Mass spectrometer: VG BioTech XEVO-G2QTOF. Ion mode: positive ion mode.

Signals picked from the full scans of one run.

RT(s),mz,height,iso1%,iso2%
58,84.044,7.6e2,-,-
64,70.065,7.8e1,-,-
80,82.029,5.6e2,-,-
80,84.044,1.6e2,-,-
90,84.044,1.6e2,-,-
107,77.037,1.1e2,-,-
107,121.064,1.9e3,-,-
107,93.069,1.6e2,-,-
108,142.122,3.4e2,-,-
114,83.014,3.9e1,-,-
161,117.031,1.3e2,-,-
161,145.025,2.6e2,-,-
162,177.055,5.5e2,-,-
162,145.033,1.2e2,-,-
162,89.107,6.8e1,-,-
170,115.054,8.0e1,-,-
234,303.048,1.9e3,-,-
247,288.057,1.2e2,-,-
251,85.027,7.9e1,-,-
251,287.055,3.2e3,-,-
251,449.103,1.6e2,-,-
272,576.306,1.0e2,-,-
273,592.222,5.4e1,-,-
314,283.172,3.8e2,-,-
320,547.201,8.6e2,-,-
322,123.079,3.7e2,-,-
325,107.085,8.8e1,-,-
325,126.101,2.8e1,-,-
325,449.234,1.7e2,-,-
328,169.085,1.5e3,12,-
328,449.224,1.8e2,-,-
328,153.088,7.3e1,-,-
329,125.096,1.6e2,-,-
330,565.213,1.2e2,-,-
330,467.239,1.5e2,-,-
332,486.232,1.4e2,-,-
332,468.244,8.7e1,-,-
332,397.138,5.7e1,-,-
333,1201.454,1.3e3,-,-
333,503.264,5.4e2,-,-
333,485.252,4.1e2,-,-
333,547.211,9.9e1,-,-
334,1122.513,1.6e2,-,-
334,317.173,1.3e2,-,-
348,169.085,2.2e3,-,-
348,567.226,1.6e3,-,-
348,469.260,9.5e2,-,-
348,487.270,4.4e2,-,-
348,1171.473,3.1e2,-,-
348,470.255,3.1e2,-,-
348,1017.452,5.3e1,-,-
350,123.077,1.8e2,-,-
352,301.184,6.2e1,-,-
353,283.175,1.2e2,-,-
363,123.077,1.2e2,-,-
397,265.158,3.7e1,-,-
404,406.284,9.1e1,-,-
411,155.086,7.9e1,-,-
413,159.082,2.8e1,-,-
413,169.086,1.7e3,-,-
413,265.159,1.2e3,-,-
413,267.168,4.0e1,-,-
414,469.259,2.8e3,-,-
414,239.147,9.0e1,-,-
414,172.085,7.4e1,-,-
414,153.094,4.9e1,-,-
415,209.099,5.9e1,-,-
477,267.173,1.0e2,-,-
722,525.234,1.4e2,-,-
739,525.229,1.4e2,-,-
750,526.223,8.2e1,-,-
788,141.957,1.6e2,-,-
790,97.968,1.1e2,-,-
794,97.971,1.1e2,-,-
